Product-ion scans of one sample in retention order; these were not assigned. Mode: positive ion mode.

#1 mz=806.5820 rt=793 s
146.9764 (27)
175.1433 (18)
184.0724 (100)
185.0756 (26)
187.0792 (17)
226.9527 (24)
288.9978 (18)
346.9845 (17)
430.9245 (20)
525.3344 (17)
544.8674 (19)
563.5324 (49)
770.5729 (27)
806.5814 (52)

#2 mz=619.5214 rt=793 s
150.1258 (36)
257.2093 (60)
264.2691 (47)
323.2544 (95)
331.9504 (31)
351.9617 (41)
362.2437 (100)
380.2201 (42)
393.9768 (32)
475.9890 (48)
478.4472 (32)
540.0050 (76)
558.0047 (44)
616.7254 (31)

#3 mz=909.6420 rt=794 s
125.1299 (13)
150.1314 (12)
184.0709 (13)
226.9598 (30)
320.8736 (12)
335.2229 (12)
438.8686 (12)
494.5627 (14)
508.5925 (12)
522.6196 (13)
657.5671 (12)
669.4554 (11)
843.7460 (14)
909.6478 (100)

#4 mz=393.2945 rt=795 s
113.1309 (2)
121.0287 (3)
122.0316 (2)
149.0226 (94)
150.0267 (9)
151.0273 (2)
166.9730 (2)
167.0342 (17)
168.0332 (2)
172.0020 (2)
173.0163 (2)
279.1589 (5)
338.3416 (2)
393.2983 (100)

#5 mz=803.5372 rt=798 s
146.0783 (13)
158.9652 (19)
184.0730 (57)
200.9512 (13)
217.1062 (12)
360.3412 (13)
413.2614 (100)
414.2717 (14)
462.3764 (11)
463.3495 (18)
467.3540 (21)
514.8854 (12)
563.5381 (13)
801.6733 (16)

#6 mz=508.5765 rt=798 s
123.0390 (4)
135.0022 (10)
239.0210 (5)
256.2964 (6)
262.1358 (4)
274.8795 (4)
285.9267 (6)
307.2036 (6)
369.1975 (4)
443.3485 (5)
467.3411 (5)
506.3542 (5)
506.5595 (4)
508.5790 (100)

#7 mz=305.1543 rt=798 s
245.1147 (6)
251.0013 (12)
260.9256 (9)
265.1118 (11)
303.0804 (7)
303.1380 (10)
303.3022 (9)
305.1566 (100)

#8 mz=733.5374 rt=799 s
158.9659 (4)
184.0726 (12)
185.9931 (4)
253.2389 (4)
394.3542 (4)
430.9012 (5)
441.2311 (4)
588.5308 (4)
589.5589 (5)
590.5515 (5)
591.5774 (4)
593.5734 (5)
730.5986 (6)
733.5445 (100)

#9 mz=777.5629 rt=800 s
123.1164 (15)
146.9794 (46)
149.1183 (14)
150.1250 (13)
270.9804 (20)
424.1591 (15)
511.9142 (13)
597.4839 (16)
639.3373 (13)
715.1529 (13)
721.4857 (23)
773.5163 (15)
773.6046 (23)
777.5649 (100)

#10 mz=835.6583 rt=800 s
146.9836 (37)
173.0765 (25)
184.0722 (25)
226.9529 (53)
494.5628 (26)
566.8986 (26)
589.5507 (27)
634.8803 (32)
652.5941 (100)
776.5905 (50)
777.5946 (23)
832.6116 (31)
833.6324 (51)
835.6595 (97)

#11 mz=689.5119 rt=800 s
150.1229 (5)
151.1351 (5)
158.9655 (5)
226.9472 (6)
404.1609 (5)
549.4884 (5)
550.4860 (7)
619.5270 (10)
620.5283 (9)
646.9794 (6)
686.4406 (5)
686.7939 (9)
687.4522 (4)
689.5163 (100)

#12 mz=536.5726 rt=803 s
116.1084 (13)
135.0014 (22)
200.9430 (15)
265.9554 (15)
268.3071 (14)
269.0738 (12)
284.2913 (30)
284.3441 (13)
314.0226 (13)
435.2691 (15)
467.3416 (14)
492.3152 (13)
492.5359 (20)
536.5762 (100)

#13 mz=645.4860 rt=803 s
150.1261 (4)
158.9589 (4)
175.9501 (4)
226.9522 (6)
259.2277 (4)
336.9190 (6)
346.2321 (4)
357.1750 (4)
362.9302 (4)
489.8761 (4)
546.8479 (4)
629.1776 (4)
643.5297 (5)
645.4884 (100)

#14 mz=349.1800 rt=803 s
98.9810 (11)
181.9508 (10)
184.0778 (11)
184.1183 (7)
216.9379 (12)
236.9090 (11)
306.1478 (6)
306.9632 (12)
346.1543 (7)
347.1622 (8)
347.2951 (11)
347.3328 (8)
349.1838 (100)

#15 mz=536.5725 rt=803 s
112.0842 (9)
150.1285 (8)
184.8860 (7)
215.1826 (6)
265.9748 (7)
270.3091 (8)
284.2898 (11)
321.8686 (18)
336.9190 (6)
494.3460 (7)
495.3313 (10)
534.5040 (8)
534.5659 (6)
536.5781 (100)

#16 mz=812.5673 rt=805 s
134.0952 (2)
135.1037 (6)
136.1080 (1)
149.8094 (1)
150.1275 (100)
151.1299 (10)
152.1337 (1)
184.0734 (26)
185.0749 (4)
200.9510 (2)
270.9764 (1)
808.5701 (1)
810.5875 (2)
810.6560 (2)

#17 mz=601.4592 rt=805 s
135.0029 (3)
150.1307 (3)
173.0793 (3)
200.9520 (4)
262.9553 (4)
270.9815 (4)
278.9203 (4)
292.9562 (4)
313.1628 (4)
327.0921 (4)
464.3479 (4)
599.4811 (11)
599.8793 (4)
601.4645 (100)

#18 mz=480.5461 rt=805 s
217.0759 (6)
218.9271 (7)
226.9511 (6)
242.2863 (6)
328.8943 (9)
329.2409 (7)
333.9341 (6)
341.2474 (6)
437.9766 (7)
438.3432 (7)
462.3527 (8)
477.3335 (12)
478.3372 (13)
480.5495 (100)

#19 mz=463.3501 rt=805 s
134.9992 (10)
139.0387 (10)
150.1335 (14)
214.2496 (13)
226.9561 (14)
228.9573 (15)
242.2841 (33)
243.9387 (10)
422.3169 (13)
443.3283 (10)
460.3125 (11)
461.3412 (77)
461.4105 (11)
463.3557 (100)

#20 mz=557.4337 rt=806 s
150.1238 (6)
158.9605 (4)
172.1040 (3)
200.9488 (3)
216.9227 (6)
255.9319 (4)
271.2193 (5)
351.9962 (3)
352.8934 (6)
404.9134 (4)
421.9081 (3)
424.9796 (4)
554.5607 (4)
557.4381 (100)

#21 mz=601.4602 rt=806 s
93.0724 (10)
119.0911 (8)
134.9982 (13)
242.8458 (8)
283.1576 (8)
328.9413 (8)
336.9290 (13)
349.0861 (7)
358.9944 (8)
489.9735 (7)
511.3913 (13)
598.4775 (7)
599.4839 (13)
601.4649 (100)

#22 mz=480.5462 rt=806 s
135.0779 (7)
150.1311 (7)
218.9242 (7)
240.2630 (7)
242.2929 (8)
258.1974 (7)
407.4323 (7)
421.2747 (7)
438.4099 (8)
461.3356 (8)
462.3320 (7)
471.7969 (8)
478.3416 (15)
480.5495 (100)

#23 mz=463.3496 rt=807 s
127.1505 (13)
242.2832 (37)
243.9400 (11)
265.9637 (11)
270.3175 (10)
313.1628 (14)
378.3207 (12)
393.3039 (12)
414.2699 (11)
423.3196 (10)
448.5144 (11)
460.3792 (33)
461.3391 (50)
463.3522 (100)

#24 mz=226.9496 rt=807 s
107.0844 (69)
111.1171 (100)
118.9651 (56)
128.1420 (61)
140.9980 (92)
145.9539 (72)
158.9614 (97)
166.1625 (94)
172.1117 (87)
184.2047 (51)
200.1397 (54)
211.1322 (69)
225.1337 (72)

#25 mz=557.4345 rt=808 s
107.9656 (8)
129.9915 (15)
203.9730 (8)
226.9476 (14)
281.2617 (10)
312.2897 (9)
336.9354 (17)
348.8701 (9)
422.8689 (10)
491.9265 (10)
554.5685 (8)
554.8680 (9)
555.5668 (13)
557.4397 (100)

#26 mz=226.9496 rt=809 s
118.9758 (100)
131.0874 (89)
142.1559 (57)
145.9586 (76)
156.9742 (58)
158.9649 (69)
160.9664 (81)
166.1638 (76)
184.2019 (49)
185.1106 (100)
185.2027 (71)
208.1611 (82)
225.1126 (82)
225.1873 (100)

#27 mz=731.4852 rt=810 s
137.1325 (4)
184.0692 (8)
226.9468 (4)
587.5355 (8)
588.5439 (8)
591.5647 (5)
592.5673 (5)
685.4323 (11)
686.4363 (98)
687.4395 (100)
688.4451 (26)
689.4538 (6)
728.4983 (5)
728.5469 (7)

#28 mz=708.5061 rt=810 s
265.9585 (9)
383.1396 (9)
439.2034 (29)
495.2649 (78)
496.2691 (28)
497.2665 (24)
551.3257 (45)
552.3340 (23)
607.3953 (25)
608.3890 (12)
663.4531 (72)
664.4572 (61)
665.4600 (20)
708.5123 (100)

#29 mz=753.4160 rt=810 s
97.1049 (8)
135.0029 (8)
146.9921 (12)
440.2115 (11)
684.3773 (9)
685.4388 (100)
686.4388 (65)
687.4434 (19)
688.4339 (12)
692.8954 (8)
710.0737 (9)
750.5354 (19)
751.5355 (21)
753.4175 (17)

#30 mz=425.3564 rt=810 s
91.0538 (7)
121.0975 (9)
139.0738 (8)
147.1200 (8)
159.1160 (7)
184.8887 (7)
187.0382 (7)
226.9589 (8)
232.8857 (6)
271.2355 (6)
354.6857 (8)
389.2055 (9)
423.3233 (6)
425.3590 (100)

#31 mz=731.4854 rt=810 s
184.0727 (7)
495.2666 (5)
587.5319 (9)
591.5737 (5)
685.4293 (11)
686.4386 (100)
687.4419 (92)
688.4429 (35)
689.4482 (8)
692.3297 (4)
728.5514 (4)
729.4875 (4)
729.5671 (6)
731.4942 (14)

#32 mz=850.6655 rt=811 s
146.9776 (8)
188.1422 (9)
189.1385 (100)
190.1430 (17)
192.1697 (6)
439.8567 (6)
455.0114 (6)
643.9045 (5)
684.6589 (6)
685.4252 (7)
780.5593 (7)
781.5859 (6)
847.5647 (6)
850.6781 (47)

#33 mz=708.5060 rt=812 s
158.9655 (12)
184.0747 (14)
439.2035 (30)
440.2092 (12)
495.2644 (87)
496.2723 (33)
497.2760 (11)
551.3260 (48)
552.3280 (33)
607.3955 (24)
663.4531 (100)
664.4551 (42)
665.4686 (10)
708.5099 (93)

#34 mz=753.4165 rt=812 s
91.0520 (6)
122.0984 (6)
380.9109 (6)
570.5254 (8)
614.4927 (6)
614.5914 (6)
660.8779 (6)
685.4359 (100)
686.4384 (59)
687.4403 (16)
750.5411 (17)
751.5226 (7)
751.5578 (16)
753.4276 (9)

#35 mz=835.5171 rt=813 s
173.0788 (100)
174.0805 (7)
175.0811 (3)
175.1245 (2)
184.0746 (3)
226.9561 (3)
589.5530 (3)
652.6086 (2)
654.6187 (4)
685.4329 (5)
686.4426 (3)
776.5843 (2)
797.5855 (3)
832.6083 (4)

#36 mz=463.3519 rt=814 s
153.0766 (5)
158.9630 (12)
214.2467 (5)
226.9660 (6)
243.9449 (5)
256.9676 (7)
260.9549 (6)
287.2881 (5)
314.2449 (5)
327.8664 (5)
356.0816 (5)
443.4749 (7)
461.3358 (27)
463.3537 (100)

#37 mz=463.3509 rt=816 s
124.0966 (5)
135.0014 (6)
200.9457 (5)
242.2857 (18)
242.9323 (5)
256.9641 (4)
291.2687 (5)
326.9837 (4)
407.3834 (4)
409.2776 (4)
421.2863 (4)
461.2859 (4)
461.3390 (7)
463.3552 (100)

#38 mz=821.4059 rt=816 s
150.1358 (8)
152.1347 (10)
157.0799 (9)
161.1050 (14)
164.1412 (20)
184.0737 (21)
290.9665 (9)
300.2254 (8)
685.4363 (100)
686.4353 (45)
688.4566 (11)
693.8959 (8)
818.5549 (11)
818.6372 (10)

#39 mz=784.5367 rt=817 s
122.0958 (100)
123.0923 (14)
124.0857 (53)
134.9991 (12)
150.1339 (11)
184.0712 (36)
185.0755 (17)
212.0991 (11)
226.9558 (19)
242.9230 (13)
466.2319 (11)
495.2674 (14)
676.4550 (11)
781.5478 (12)

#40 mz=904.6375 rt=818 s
150.1309 (11)
202.9963 (10)
240.1957 (100)
241.2036 (12)
243.9478 (11)
466.5209 (14)
498.8835 (10)
653.6080 (14)
685.4291 (10)
836.6564 (45)
837.6578 (29)
859.6589 (10)
879.6191 (10)
902.6613 (9)

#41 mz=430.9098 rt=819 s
107.9221 (6)
138.1412 (14)
158.9616 (10)
184.8805 (8)
226.9496 (100)
227.1027 (7)
228.9590 (13)
284.9920 (15)
314.8375 (9)
346.3282 (12)
362.9983 (7)
422.1936 (6)
428.3004 (11)
429.3235 (21)

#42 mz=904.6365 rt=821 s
146.9847 (16)
158.9618 (27)
226.9467 (18)
240.1965 (100)
241.1349 (14)
241.2006 (30)
466.5337 (22)
468.5316 (17)
582.3336 (15)
702.4569 (15)
836.6625 (84)
837.6632 (41)
857.8096 (15)
901.7241 (23)

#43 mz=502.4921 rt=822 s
135.0002 (8)
184.8902 (12)
300.9780 (8)
309.9905 (10)
445.9805 (9)
460.3243 (8)
461.3387 (46)
462.3366 (16)
463.3515 (61)
464.3636 (16)
465.3624 (8)
500.2426 (9)
500.5203 (12)
502.4960 (100)

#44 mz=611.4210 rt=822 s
135.0015 (16)
150.1288 (12)
184.0941 (16)
200.9516 (27)
202.9993 (14)
301.2163 (14)
345.2147 (15)
406.9542 (12)
463.3705 (15)
474.9373 (17)
609.3417 (13)
609.4044 (13)
609.4176 (13)
611.4233 (100)

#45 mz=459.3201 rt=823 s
108.9481 (31)
178.0977 (32)
183.1287 (40)
197.0799 (40)
205.1687 (23)
208.9518 (44)
226.9441 (24)
320.9625 (35)
392.8934 (21)
393.2012 (24)
401.2532 (27)
456.3181 (36)
457.2710 (24)
459.3221 (100)

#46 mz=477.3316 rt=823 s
191.1434 (23)
200.9488 (15)
216.9188 (27)
228.2266 (16)
256.2614 (50)
270.9770 (32)
350.3663 (19)
353.3604 (23)
403.3409 (15)
419.2844 (22)
429.4551 (16)
439.3438 (15)
475.3243 (63)
477.3341 (100)

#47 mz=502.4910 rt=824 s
158.9596 (8)
199.0994 (6)
352.8964 (5)
364.9312 (6)
366.0232 (7)
459.3250 (9)
460.3315 (7)
461.3373 (35)
461.3907 (6)
462.3436 (16)
463.3555 (47)
464.3536 (11)
500.5201 (12)
502.4948 (100)

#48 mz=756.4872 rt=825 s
150.1237 (36)
184.0752 (100)
192.0276 (33)
216.9246 (37)
217.1168 (45)
265.9554 (31)
270.9870 (32)
459.2752 (33)
685.4278 (64)
688.4550 (32)
753.5767 (35)
754.3199 (42)
754.4452 (40)
756.4896 (70)

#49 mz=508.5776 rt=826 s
154.1619 (4)
234.0415 (4)
239.9608 (7)
247.0320 (3)
256.3017 (5)
268.2975 (4)
270.9773 (7)
271.3247 (4)
284.3227 (5)
448.3289 (4)
464.3690 (3)
465.3650 (9)
506.5651 (7)
508.5797 (100)

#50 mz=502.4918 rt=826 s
135.0015 (3)
226.9472 (4)
370.3386 (3)
456.8646 (4)
459.3239 (5)
460.3216 (4)
461.3395 (16)
462.3398 (9)
463.3549 (20)
464.3639 (7)
499.2711 (4)
500.2652 (4)
500.5200 (4)
502.4951 (100)

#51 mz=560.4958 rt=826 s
136.1161 (8)
150.1287 (8)
164.1410 (6)
226.9529 (8)
243.9387 (11)
287.9702 (6)
318.2301 (6)
350.9104 (6)
457.2731 (6)
516.4771 (6)
537.0217 (7)
558.5562 (28)
558.6488 (7)
560.4991 (100)

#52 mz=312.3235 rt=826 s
107.9636 (7)
158.8927 (9)
158.9625 (20)
175.9476 (11)
182.1846 (9)
226.9506 (10)
243.9467 (12)
310.1342 (12)
310.2064 (9)
312.3230 (100)

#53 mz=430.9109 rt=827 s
155.0578 (11)
158.9630 (10)
226.9522 (100)
227.0851 (10)
261.2605 (8)
295.9513 (10)
362.9344 (11)
366.2672 (10)
386.0515 (10)
393.3078 (10)
414.3225 (9)
428.3052 (8)
429.2301 (9)
429.3108 (12)

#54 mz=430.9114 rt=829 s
158.9641 (51)
161.0803 (10)
163.1480 (10)
198.9956 (11)
226.9510 (100)
227.9511 (19)
271.1214 (12)
294.9421 (11)
345.0963 (13)
362.9191 (12)
372.3251 (10)
388.2561 (12)
428.3463 (13)
428.4328 (10)

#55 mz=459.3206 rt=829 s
141.1281 (14)
150.1262 (11)
158.9680 (14)
184.8808 (14)
245.1083 (41)
246.1094 (46)
280.1415 (12)
286.2267 (16)
370.3615 (12)
392.9013 (15)
404.3087 (11)
457.1921 (12)
457.3136 (14)
459.3217 (100)

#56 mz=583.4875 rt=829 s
107.9677 (10)
150.1247 (30)
158.9630 (10)
184.9809 (10)
217.0993 (10)
226.9485 (19)
309.9940 (10)
388.8524 (10)
405.3098 (11)
580.4402 (10)
581.4255 (14)
581.4657 (21)
581.8879 (10)
583.4918 (100)

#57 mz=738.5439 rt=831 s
136.0025 (2)
150.1232 (2)
164.0061 (5)
173.0865 (3)
175.9557 (2)
263.0880 (2)
484.3376 (2)
485.3388 (4)
494.5607 (2)
588.5353 (3)
697.4727 (2)
718.8367 (2)
736.5288 (2)
738.5493 (100)

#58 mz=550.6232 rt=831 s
134.9994 (5)
150.1229 (6)
208.9521 (6)
250.1703 (5)
262.9453 (5)
270.9810 (6)
298.3487 (13)
324.3090 (7)
502.9669 (6)
547.5102 (6)
548.5301 (7)
548.6027 (5)
549.0667 (5)
550.6307 (100)

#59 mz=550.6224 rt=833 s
150.1288 (6)
173.1370 (7)
246.1915 (7)
249.9279 (6)
264.2610 (7)
275.9108 (6)
281.2922 (6)
298.3441 (10)
324.2869 (7)
509.5448 (6)
513.4156 (6)
547.5659 (6)
549.0479 (6)
550.6269 (100)

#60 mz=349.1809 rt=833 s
163.9016 (7)
164.1437 (10)
278.1866 (7)
291.2456 (8)
334.1418 (7)
347.1609 (19)
347.2337 (8)
347.3335 (10)
349.1813 (100)

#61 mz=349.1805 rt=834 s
151.0937 (11)
265.9819 (8)
309.2031 (5)
320.1364 (10)
347.1718 (10)
347.3559 (8)
349.1840 (100)

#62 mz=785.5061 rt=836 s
150.1233 (20)
151.1256 (13)
184.0714 (15)
226.9523 (44)
270.9763 (17)
324.8973 (13)
476.7431 (14)
515.8904 (14)
764.8533 (16)
781.5313 (14)
782.5233 (14)
782.5864 (16)
783.5535 (14)
785.5145 (100)

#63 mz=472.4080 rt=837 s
135.0046 (6)
216.9197 (4)
244.9754 (4)
265.9628 (5)
268.9439 (6)
270.9765 (9)
271.9846 (5)
336.9200 (5)
386.3065 (5)
404.9221 (4)
431.3274 (5)
469.5441 (4)
470.3824 (7)
472.4124 (100)

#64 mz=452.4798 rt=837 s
97.1170 (10)
102.0902 (7)
109.0979 (8)
135.1175 (7)
181.1629 (7)
219.2192 (10)
228.2325 (8)
229.2388 (14)
324.2877 (9)
352.3741 (8)
354.3607 (7)
433.4061 (18)
450.3503 (7)
452.4818 (100)

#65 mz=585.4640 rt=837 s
135.1198 (14)
158.9635 (11)
226.9578 (15)
313.1176 (12)
379.9343 (11)
380.9506 (39)
409.1502 (12)
447.9202 (20)
448.9369 (12)
452.8333 (12)
529.4307 (12)
583.4163 (18)
583.4641 (12)
585.4691 (100)

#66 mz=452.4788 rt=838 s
130.1212 (5)
152.1426 (5)
156.0832 (4)
200.2022 (5)
216.9220 (5)
228.2360 (19)
229.2448 (4)
256.2633 (7)
257.2713 (4)
284.2945 (4)
434.2078 (4)
450.3399 (7)
450.4763 (5)
452.4836 (100)

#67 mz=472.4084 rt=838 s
135.0004 (37)
158.9633 (13)
198.9651 (12)
200.9486 (11)
270.9715 (24)
336.9275 (22)
337.8484 (10)
415.3000 (11)
429.3181 (9)
432.9996 (10)
469.5458 (14)
470.3453 (19)
470.5670 (11)
472.4132 (100)

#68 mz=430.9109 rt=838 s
129.9873 (6)
151.1328 (8)
158.9599 (28)
184.8838 (7)
214.1276 (6)
226.9513 (100)
227.9590 (7)
236.0067 (6)
243.9422 (8)
303.9969 (8)
373.3403 (6)
387.3319 (10)
428.3471 (6)
429.3067 (8)

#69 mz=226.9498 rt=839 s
90.9873 (58)
109.1017 (63)
111.1211 (100)
114.1276 (87)
127.9752 (58)
143.9530 (43)
158.9639 (91)
167.0603 (67)
173.0946 (64)
184.2032 (64)
185.1024 (89)
197.1019 (50)
210.1143 (64)
212.0931 (53)

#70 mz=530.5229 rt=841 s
135.0002 (11)
184.9776 (7)
226.9466 (8)
336.9364 (7)
463.3461 (12)
465.3693 (10)
468.2873 (7)
489.4036 (7)
489.4388 (7)
491.4442 (7)
527.5246 (7)
528.4301 (7)
528.5458 (11)
530.5256 (100)

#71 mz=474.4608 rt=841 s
135.0000 (17)
136.0065 (7)
150.1282 (9)
200.9438 (12)
202.9590 (7)
250.9315 (7)
270.9777 (23)
339.2932 (11)
408.9467 (7)
433.3641 (7)
471.3242 (8)
472.4072 (58)
472.4841 (18)
474.4612 (100)

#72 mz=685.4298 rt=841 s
137.1136 (10)
150.1290 (20)
151.1247 (11)
326.2206 (11)
357.2003 (11)
369.1931 (10)
617.5043 (22)
618.2908 (11)
618.5086 (14)
618.5927 (12)
619.5212 (50)
648.4561 (10)
661.3670 (11)
685.4328 (100)

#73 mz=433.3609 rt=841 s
90.9777 (14)
158.9625 (9)
217.1015 (11)
226.9516 (78)
227.9589 (13)
239.0575 (12)
320.8510 (12)
347.0686 (10)
375.3716 (13)
414.2805 (9)
430.3697 (10)
431.2744 (9)
431.3364 (16)
433.3626 (100)

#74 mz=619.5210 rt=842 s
150.1278 (27)
154.1540 (27)
245.1517 (26)
264.2663 (26)
273.1495 (26)
282.2698 (29)
311.0451 (31)
348.2078 (26)
349.9629 (36)
455.9900 (41)
475.9788 (33)
540.0144 (100)
617.4910 (100)
619.5165 (76)

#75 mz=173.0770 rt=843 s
73.9691 (3)
134.0941 (6)
135.1054 (7)
142.0657 (7)
150.9734 (5)
158.0907 (5)
159.0919 (12)
160.0949 (8)
160.1116 (12)
173.0781 (100)

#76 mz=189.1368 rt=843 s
122.0938 (7)
133.8453 (4)
134.0960 (46)
135.0988 (5)
146.1015 (6)
148.1097 (8)
149.1171 (39)
150.1207 (8)
159.0958 (5)
161.1180 (4)
170.0940 (5)
173.1167 (5)
174.1174 (10)
189.1367 (100)

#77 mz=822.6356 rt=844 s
130.9873 (6)
135.0084 (5)
184.0697 (5)
185.0810 (9)
197.9692 (4)
270.9706 (5)
485.3145 (9)
491.9133 (5)
553.4064 (4)
569.8524 (5)
616.3195 (4)
671.5623 (5)
753.5547 (5)
822.6371 (100)

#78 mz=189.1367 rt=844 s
106.0673 (4)
131.0556 (6)
132.0646 (6)
134.0965 (44)
135.1009 (13)
145.0872 (5)
146.0862 (4)
149.1190 (59)
150.1223 (5)
174.1138 (6)
175.1300 (6)
187.0954 (6)
187.1199 (6)
189.1392 (100)

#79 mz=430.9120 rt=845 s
135.0014 (9)
158.9637 (12)
159.9632 (10)
177.1668 (11)
191.1103 (13)
191.1461 (14)
226.9495 (100)
318.8550 (10)
362.9171 (9)
388.0403 (12)
388.2206 (13)
403.2128 (12)
429.2437 (9)
429.3708 (11)

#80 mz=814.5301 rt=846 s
130.0665 (6)
134.0966 (7)
135.0038 (7)
135.1036 (7)
150.1269 (100)
151.1307 (18)
184.0729 (11)
226.9555 (10)
227.9556 (8)
233.9075 (6)
270.9767 (10)
437.8849 (7)
812.8395 (6)
814.5300 (21)

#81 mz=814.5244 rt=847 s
150.1261 (100)
151.1364 (12)
152.1325 (9)
158.9605 (8)
184.0698 (13)
200.9550 (9)
217.1110 (8)
226.9469 (13)
243.9449 (8)
265.9634 (11)
271.0756 (8)
467.2429 (8)
812.6368 (10)
814.5308 (72)

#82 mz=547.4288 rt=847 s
116.0505 (22)
132.9880 (30)
150.1262 (37)
202.9852 (21)
298.3400 (34)
393.2288 (21)
414.1158 (22)
464.9613 (24)
487.4188 (23)
487.4567 (27)
508.5427 (38)
544.4773 (23)
545.3707 (56)
547.4307 (100)

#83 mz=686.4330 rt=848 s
90.9704 (37)
144.0775 (38)
158.9580 (36)
169.1068 (42)
221.9678 (38)
226.9471 (47)
474.9406 (40)
510.8480 (41)
617.5100 (70)
618.5066 (63)
619.5280 (100)
647.4498 (94)
683.5301 (44)
683.9407 (36)

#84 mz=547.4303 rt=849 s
107.9657 (24)
134.9993 (25)
142.9379 (24)
150.1309 (23)
197.1358 (21)
236.9245 (23)
265.2744 (19)
284.2940 (22)
298.3459 (32)
488.4240 (24)
508.5451 (38)
545.3553 (24)
545.4997 (28)
547.4326 (100)

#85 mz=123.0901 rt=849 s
93.0551 (39)
105.9521 (70)
107.0722 (69)
108.0670 (45)
120.0815 (50)
121.0902 (100)
123.0895 (95)

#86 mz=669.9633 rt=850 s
150.1273 (75)
244.9812 (61)
264.9276 (43)
283.2781 (44)
311.2975 (93)
364.9313 (44)
426.9182 (42)
511.3736 (48)
532.8972 (50)
627.4376 (71)
666.6501 (42)
667.4579 (55)
668.1116 (42)
669.9688 (100)

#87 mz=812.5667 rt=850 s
91.0520 (8)
144.0655 (9)
147.0959 (7)
150.1272 (100)
151.1300 (19)
152.1349 (9)
184.0750 (8)
189.1291 (8)
453.3236 (8)
674.6107 (15)
727.8763 (8)
746.3989 (7)
792.5242 (9)
809.5112 (7)

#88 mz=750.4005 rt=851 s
150.1282 (11)
150.1506 (5)
164.0160 (5)
184.0736 (5)
430.9327 (5)
618.5352 (5)
653.3174 (7)
693.3463 (8)
709.3816 (100)
710.3837 (48)
711.3769 (44)
712.3801 (15)
748.5154 (6)
750.4051 (6)

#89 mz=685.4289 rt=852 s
119.0846 (4)
192.9168 (5)
325.1642 (4)
329.0785 (4)
615.4889 (7)
619.5239 (7)
619.6398 (4)
620.5253 (8)
643.4341 (7)
681.9907 (5)
682.4443 (6)
683.4360 (6)
683.5295 (6)
685.4338 (100)

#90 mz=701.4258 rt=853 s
150.1256 (15)
217.0906 (11)
226.9486 (22)
273.1841 (11)
306.2108 (15)
313.3003 (10)
362.9218 (15)
380.2472 (10)
430.9124 (16)
563.5407 (12)
566.8781 (13)
698.8918 (10)
699.4785 (15)
701.4309 (100)

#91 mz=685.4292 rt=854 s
150.1294 (11)
255.1495 (4)
346.0436 (5)
375.2162 (5)
431.9210 (4)
481.8972 (5)
485.4075 (5)
619.5292 (13)
620.5310 (4)
647.4296 (6)
683.4421 (9)
683.5086 (4)
683.6196 (4)
685.4373 (100)

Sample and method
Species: Fusobacterium periodonticum
Instrument: maXis
Sample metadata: material: biofilm extract
Study: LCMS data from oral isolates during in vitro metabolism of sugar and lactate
